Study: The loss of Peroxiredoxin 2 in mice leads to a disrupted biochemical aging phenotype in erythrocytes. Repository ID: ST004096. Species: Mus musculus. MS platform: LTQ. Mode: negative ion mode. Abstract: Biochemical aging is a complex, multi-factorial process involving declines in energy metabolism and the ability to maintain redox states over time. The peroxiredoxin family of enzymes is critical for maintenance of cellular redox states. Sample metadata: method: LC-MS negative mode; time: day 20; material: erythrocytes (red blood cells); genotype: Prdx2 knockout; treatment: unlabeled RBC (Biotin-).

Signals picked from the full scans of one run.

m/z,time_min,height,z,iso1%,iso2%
156.4,0.12,3.0e3,-,-,-
363.2,0.12,1.4e3,-,-,-
222.3,0.19,1.8e3,-,-,-
328.8,0.26,1.4e3,-,-,-
333.1,0.30,1.4e3,-,-,-
195.0,0.46,5.1e3,-,-,-
328.9,0.50,1.7e3,-,-,-
329.2,0.51,1.6e3,-,-,-
342.8,0.53,1.9e3,-,-,-
324.9,0.53,1.8e3,-,-,-
796.5,0.54,3.6e3,-,-,-
805.2,0.54,3.5e3,-,-,-
120.3,0.54,3.2e3,-,-,-
369.1,0.55,2.6e3,-,-,-
604.8,0.56,4.4e3,1,17,-
252.4,0.56,1.4e3,-,-,-
432.8,0.56,5.4e3,-,-,-
483.0,0.56,2.4e3,-,-,-
309.1,0.56,1.4e3,-,-,-
173.1,0.57,1.5e4,-,-,-
370.9,0.57,1.0e4,1,17,26
275.1,0.57,9.5e3,-,-,-
352.9,0.57,6.6e3,-,-,-
422.1,0.57,4.4e3,1,38,-
636.4,0.57,2.5e3,1,15,-
716.2,0.57,1.6e3,-,-,-
376.8,0.58,7.1e3,-,-,-
522.0,0.58,6.2e3,-,-,-
284.9,0.58,6.2e3,1,21,-
524.8,0.58,2.5e3,-,-,-
338.1,0.59,1.4e4,-,-,-
370.1,0.59,2.2e3,-,-,-
210.2,0.59,1.8e3,-,-,-
474.8,0.59,1.5e3,-,-,-
299.1,0.59,1.4e3,-,-,-
445.0,0.59,1.4e3,-,-,-
380.7,0.59,1.6e4,-,-,-
460.7,0.59,1.4e4,-,-,-
364.8,0.59,1.0e4,1,21,-
558.4,0.59,5.2e3,-,-,-
436.9,0.59,4.8e3,-,-,-
282.5,0.59,4.0e3,-,-,-
402.9,0.59,3.9e3,-,-,-
551.9,0.59,3.5e3,-,-,-
579.2,0.59,2.9e3,-,-,-
257.2,0.59,2.6e3,-,-,-
632.6,0.59,1.9e3,-,-,-
231.0,0.60,1.5e4,-,-,-
103.2,0.60,1.4e4,-,-,-
424.8,0.60,8.7e3,-,-,-
435.8,0.60,8.3e3,-,-,-
478.6,0.60,6.8e3,-,-,-
386.3,0.60,6.2e3,-,-,-
646.5,0.60,5.5e3,-,-,-
334.0,0.60,5.4e3,-,-,-
349.1,0.60,3.9e3,-,-,-
745.8,0.60,3.8e3,-,-,-
562.5,0.60,3.6e3,-,-,-
208.3,0.60,3.1e3,-,-,-
534.7,0.60,3.1e3,-,-,-
576.7,0.60,2.9e3,-,-,-
620.5,0.60,2.8e3,-,-,-
522.9,0.60,2.6e3,1,56,-
744.6,0.60,2.5e3,-,-,-
330.6,0.60,2.5e3,-,-,-
575.9,0.60,2.5e3,-,-,-
438.8,0.60,1.9e3,-,-,-
417.1,0.60,1.8e3,-,-,-
271.4,0.60,1.5e3,-,-,-
229.1,0.61,1.6e4,-,-,-
130.1,0.61,1.5e4,-,-,-
586.6,0.61,1.4e4,-,-,-
366.8,0.61,1.4e4,-,-,-
269.0,0.61,1.3e4,1,13,-
552.6,0.61,1.1e4,-,-,-
582.6,0.61,1.0e4,1,8,-
549.7,0.61,6.4e3,-,-,-
684.3,0.61,6.2e3,-,-,-
549.0,0.61,5.8e3,-,-,-
392.7,0.61,5.1e3,1,13,16
647.6,0.61,4.5e3,1,44,-
680.5,0.61,4.4e3,-,-,-
454.1,0.61,4.2e3,-,-,-
748.4,0.61,3.9e3,-,-,-
334.3,0.61,3.8e3,-,-,-
529.8,0.61,3.2e3,-,-,-
446.9,0.61,2.9e3,-,-,-
500.6,0.61,2.7e3,-,-,-
426.3,0.61,2.3e3,-,-,-
679.1,0.61,1.8e3,-,-,-
674.5,0.61,1.7e3,-,-,-
252.6,0.61,1.2e4,-,-,-
114.3,0.61,5.4e3,-,-,-
402.2,0.61,4.4e3,-,-,-
651.5,0.61,3.3e3,-,-,-
431.9,0.61,2.8e3,-,-,-
300.2,0.61,1.8e3,-,-,-
627.8,0.61,1.7e3,-,-,-
598.5,0.61,1.7e3,-,-,-
798.7,0.61,1.4e3,-,-,-
662.6,0.62,9.4e3,-,-,-
243.2,0.62,7.3e3,-,-,-
401.0,0.62,2.4e3,-,-,-
323.3,0.62,1.7e3,-,-,-
696.7,0.62,1.5e3,-,-,-
642.5,0.62,1.5e3,-,-,-
880.9,0.62,1.4e3,-,-,-
477.9,0.62,1.4e3,-,-,-
904.5,0.63,7.8e3,-,-,-
742.0,0.63,5.7e3,-,-,-
370.7,0.63,4.0e3,-,-,-
240.4,0.63,2.9e3,-,-,-
725.7,0.63,2.8e3,-,-,-
200.3,0.63,2.1e3,-,-,-
841.0,0.63,1.9e3,-,-,-
651.9,0.63,1.7e3,-,-,-
421.5,0.63,1.6e3,-,-,-
423.4,0.63,1.5e3,-,-,-
294.8,0.64,9.0e3,-,-,-
176.0,0.64,6.9e3,-,-,-
702.8,0.64,3.0e3,-,-,-
228.1,0.64,3.0e3,-,-,-
677.5,0.64,3.0e3,-,-,-
367.6,0.64,2.7e3,-,-,-
278.3,0.64,2.5e3,-,-,-
760.2,0.64,1.6e3,-,-,-
267.1,0.64,1.5e4,-,-,-
148.1,0.64,1.2e4,-,-,-
341.9,0.64,1.0e4,-,-,-
355.2,0.64,7.4e3,-,-,-
174.1,0.64,3.9e3,-,-,-
247.1,0.64,3.1e3,-,-,-
959.0,0.64,2.7e3,-,-,-
234.1,0.64,2.6e3,-,-,-
405.1,0.64,2.6e3,-,-,-
274.1,0.64,2.5e3,-,-,-
369.8,0.64,2.2e3,-,-,-
232.1,0.64,1.9e3,-,-,-
170.0,0.65,1.3e4,-,-,-
328.0,0.65,1.3e4,-,-,-
356.4,0.65,1.2e4,-,-,-
330.0,0.65,1.2e4,-,-,-
327.1,0.65,8.8e3,-,-,-
488.9,0.65,8.4e3,-,-,-
331.1,0.65,8.1e3,-,-,-
380.8,0.65,5.8e3,-,-,-
253.9,0.65,4.3e3,-,-,-
172.3,0.65,2.5e3,-,-,-
703.8,0.65,2.3e3,-,-,-
329.1,0.66,1.6e4,-,-,-
291.2,0.66,1.1e4,-,-,-
322.9,0.66,6.1e3,-,-,-
324.9,0.66,4.4e3,-,-,-
226.1,0.66,2.2e3,-,-,-
295.9,0.66,2.1e3,-,-,-
201.1,0.66,1.3e4,-,-,-
199.0,0.66,1.1e4,-,-,-
239.0,0.66,6.7e3,-,-,-
218.2,0.66,6.3e3,-,-,-
159.0,0.67,1.5e4,-,-,-
155.0,0.67,1.4e4,-,-,-
208.9,0.67,1.2e4,-,-,-
250.9,0.68,1.6e4,-,-,-
436.6,0.68,1.6e4,-,-,-
220.9,0.68,1.5e4,-,-,-
721.2,0.68,1.5e4,-,-,-
620.8,0.68,1.4e4,-,-,-
108.1,0.68,1.3e4,-,-,-
831.1,0.68,1.3e4,-,-,-
478.6,0.68,1.2e4,-,-,-
310.8,0.68,1.2e4,-,-,-
592.6,0.68,1.1e4,-,-,-
298.8,0.68,1.0e4,-,-,-
580.6,0.68,1.7e4,-,-,-
537.7,0.68,1.6e4,-,-,-
496.6,0.68,1.6e4,-,-,-
624.6,0.68,1.6e4,-,-,-
147.1,0.68,1.6e4,-,-,-
729.1,0.68,1.6e4,-,-,-
601.8,0.68,1.6e4,-,-,-
416.8,0.68,1.6e4,-,-,-
606.4,0.68,1.6e4,-,-,-
522.6,0.68,1.5e4,-,-,-
576.7,0.68,1.5e4,-,-,-
614.2,0.68,1.5e4,-,-,-
518.5,0.68,1.5e4,-,-,-
782.1,0.68,1.5e4,-,-,-
542.5,0.68,1.5e4,-,-,-
104.2,0.68,1.4e4,-,-,-
821.7,0.68,1.4e4,-,-,-
624.1,0.68,1.4e4,-,-,-
526.6,0.68,1.4e4,-,-,-
455.6,0.68,1.4e4,-,-,-
851.7,0.68,1.3e4,-,-,-
454.7,0.68,1.3e4,-,-,-
685.5,0.68,1.3e4,-,-,-
776.6,0.68,1.3e4,-,-,-
437.6,0.68,1.2e4,-,-,-
422.7,0.68,1.2e4,-,-,-
648.0,0.68,1.1e4,-,-,-
